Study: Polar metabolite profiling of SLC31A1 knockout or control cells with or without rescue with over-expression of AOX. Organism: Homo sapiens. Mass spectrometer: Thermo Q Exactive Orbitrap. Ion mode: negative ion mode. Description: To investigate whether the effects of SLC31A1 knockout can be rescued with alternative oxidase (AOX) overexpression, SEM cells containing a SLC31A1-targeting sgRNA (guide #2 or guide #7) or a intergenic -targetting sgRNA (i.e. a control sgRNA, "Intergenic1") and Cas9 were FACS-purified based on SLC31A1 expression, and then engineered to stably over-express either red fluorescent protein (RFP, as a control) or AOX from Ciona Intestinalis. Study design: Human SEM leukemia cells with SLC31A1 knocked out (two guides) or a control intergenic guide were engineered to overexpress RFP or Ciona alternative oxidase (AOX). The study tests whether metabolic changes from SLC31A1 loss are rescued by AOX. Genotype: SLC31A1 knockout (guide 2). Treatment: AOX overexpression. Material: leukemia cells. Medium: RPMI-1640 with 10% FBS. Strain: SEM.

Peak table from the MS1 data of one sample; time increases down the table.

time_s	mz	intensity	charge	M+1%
349	379.979	3.0e5	-	-
350	394.742	8.9e5	-	-
350	586.993	1.4e6	-	-
350	351.012	5.8e5	-	-
350	277.010	4.2e5	-	-
352	145.014	1.2e6	-	-
352	306.967	1.2e6	-	-
352	259.970	9.9e5	-	-
352	258.088	9.6e5	-	-
352	123.009	5.3e5	-	-
352	178.988	4.7e5	-	-
353	257.866	1.0e6	-	-
353	102.020	8.8e5	-	-
353	391.034	7.7e5	-	-
353	795.942	6.8e5	-	-
353	205.974	6.6e5	-	-
353	88.106	5.9e5	-	-
353	78.906	5.3e5	-	-
353	235.978	4.0e5	-	-
353	76.748	4.0e5	-	-
355	258.019	8.5e5	-	-
355	307.016	5.6e5	-	-
355	399.961	3.3e5	-	-
355	395.184	1.1e6	-	-
355	87.996	1.1e6	-	-
355	225.997	9.5e5	-	-
355	175.486	7.5e5	-	-
356	215.988	5.9e5	-	-
356	80.965	5.2e5	-	-
358	201.021	7.9e5	-	-
358	168.046	6.9e5	-	-
358	307.128	5.0e5	-	-
358	302.016	4.3e5	-	-
359	147.030	1.4e6	-	-
359	108.003	7.4e5	-	-
359	197.481	6.9e5	-	-
359	121.030	6.1e5	-	-
359	241.974	5.2e5	-	-
360	257.946	8.7e5	-	-
360	229.962	4.0e5	-	-
360	303.957	3.3e5	-	-
361	394.749	1.3e6	-	-
361	153.988	1.2e6	-	-
361	201.002	9.9e5	-	-
361	822.915	8.8e5	-	-
361	156.996	6.8e5	-	-
361	335.017	5.9e5	-	-
362	395.927	9.1e5	-	-
362	258.096	1.4e6	-	-
362	232.986	1.1e6	-	-
362	152.985	9.9e5	-	-
363	394.882	1.3e6	-	-
364	164.018	1.2e6	-	-
364	228.951	8.9e5	-	-
364	156.001	6.9e5	-	-
364	169.995	5.5e5	-	-
364	76.748	4.6e5	-	-
365	258.018	8.5e5	-	-
365	395.181	1.4e6	-	-
365	87.997	1.3e6	-	-
365	812.925	1.3e6	-	-
365	108.004	9.6e5	-	-
365	258.087	8.0e5	-	-
365	189.992	7.2e5	-	-
365	353.976	5.6e5	-	-
365	153.946	5.1e5	-	-
365	167.988	4.7e5	-	-
365	795.942	4.3e5	-	-
365	257.930	3.7e5	-	-
366	258.027	6.9e5	-	-
366	307.015	6.6e5	-	-
366	302.016	2.6e5	-	-
367	124.987	9.1e5	-	-
367	179.996	6.5e5	-	-
367	222.982	5.9e5	-	-
367	235.978	4.4e5	-	-
368	395.051	1.2e6	-	-
368	395.914	1.0e6	-	-
368	175.486	1.1e6	-	-
368	205.974	8.8e5	-	-
368	201.997	5.1e5	-	-
371	394.882	1.2e6	-	-
371	278.984	1.4e6	-	-
371	154.995	1.0e6	-	-
371	197.977	8.1e5	-	-
371	215.988	5.9e5	-	-
371	234.970	4.6e5	-	-
372	287.042	2.9e5	-	-
373	812.924	1.1e6	-	-
373	128.035	9.1e5	-	-
373	352.981	8.6e5	-	-
373	258.098	6.0e5	-	-
374	306.843	4.9e5	-	-
374	152.984	1.0e6	-	-
374	202.987	7.4e5	-	-
376	154.996	8.8e5	-	-
376	88.107	6.8e5	-	-
376	111.994	6.1e5	-	-
376	122.025	5.1e5	-	-
376	594.979	4.5e5	-	-
376	87.009	4.4e5	-	-
377	396.022	8.5e5	-	-
377	229.962	3.8e5	-	-
377	307.004	1.4e6	-	-
377	152.985	1.1e6	-	-
377	175.486	8.8e5	-	-
377	189.992	7.1e5	-	-
377	244.007	5.7e5	-	-
377	154.047	5.1e5	-	-
379	123.986	8.3e5	-	-
379	112.988	8.3e5	-	-
379	78.906	5.4e5	-	-
379	399.968	3.8e5	-	-
380	261.228	3.7e5	-	-
380	124.987	1.2e6	-	-
380	154.996	1.1e6	-	-
380	262.983	8.8e5	-	-
380	198.002	7.9e5	-	-
380	212.018	6.4e5	-	-
382	416.947	1.2e6	-	-
382	153.946	5.6e5	-	-
383	258.019	8.1e5	-	-
383	88.107	8.1e5	-	-
383	230.995	5.9e5	-	-
383	234.985	5.1e5	-	-
384	277.992	1.4e6	-	-
384	394.884	1.4e6	-	-
384	303.958	2.8e5	-	-
384	152.985	1.0e6	-	-
384	307.129	5.2e5	-	-
386	307.015	4.9e5	-	-
386	306.967	1.4e6	-	-
386	258.096	6.4e5	-	-
386	156.001	6.2e5	-	-
386	306.844	4.3e5	-	-
387	257.946	7.7e5	-	-
387	106.996	1.4e6	-	-
387	202.987	5.9e5	-	-
387	234.970	5.8e5	-	-
387	258.026	3.3e5	-	-
389	154.996	1.4e6	-	-
389	258.090	1.1e6	-	-
389	88.107	3.9e5	-	-
390	395.186	8.8e5	-	-
390	154.003	7.3e5	-	-
392	395.051	9.4e5	-	-
392	351.012	6.2e5	-	-
392	310.976	2.2e5	-	-
393	258.977	9.2e5	-	-
393	112.988	6.9e5	-	-
393	108.003	5.7e5	-	-
395	335.016	3.8e5	-	-
395	399.960	3.4e5	-	-
395	98.994	2.2e5	-	-
395	306.843	2.2e5	-	-
396	625.952	2.4e5	-	-
396	122.025	6.0e5	-	-
398	198.015	7.0e5	-	-
398	257.938	2.1e5	-	-
399	277.009	4.7e5	-	-
401	269.039	1.6e6	-	-
401	246.023	6.5e5	-	-
401	369.003	2.3e5	-	-
402	813.927	4.8e5	-	-
402	257.870	3.0e5	-	-
404	399.961	1.5e5	-	-
404	217.021	7.2e5	-	-
404	395.182	5.9e5	-	-
404	154.003	4.6e5	-	-
404	270.042	2.5e5	-	-
404	288.918	1.9e5	-	-
405	395.948	1.4e6	-	-
405	395.052	4.6e5	-	-
405	584.977	3.9e5	-	-
405	151.994	1.5e5	-	-
407	812.924	1.3e6	-	-
407	248.974	3.1e5	-	-
407	316.040	2.6e5	-	-
407	167.988	2.6e5	-	-
407	88.107	2.0e5	-	-
407	568.984	1.2e5	-	-
408	247.063	1.2e6	-	-
408	147.030	1.2e6	-	-
408	760.970	9.2e5	1	22
408	394.760	9.1e5	-	-
408	154.985	4.6e5	-	-
408	154.963	4.4e5	-	-
408	379.978	3.0e5	-	-
408	246.067	2.8e5	-	-
408	283.264	2.7e5	-	-
408	288.975	2.6e5	-	-
408	290.057	2.0e5	-	-
408	378.970	1.8e5	-	-
408	273.062	1.8e5	-	-
408	301.057	1.4e5	-	-
410	99.009	1.4e6	-	-
410	321.002	1.4e6	-	-
410	120.999	1.3e6	-	-
410	165.997	1.1e6	-	-
410	333.047	1.0e6	1	15
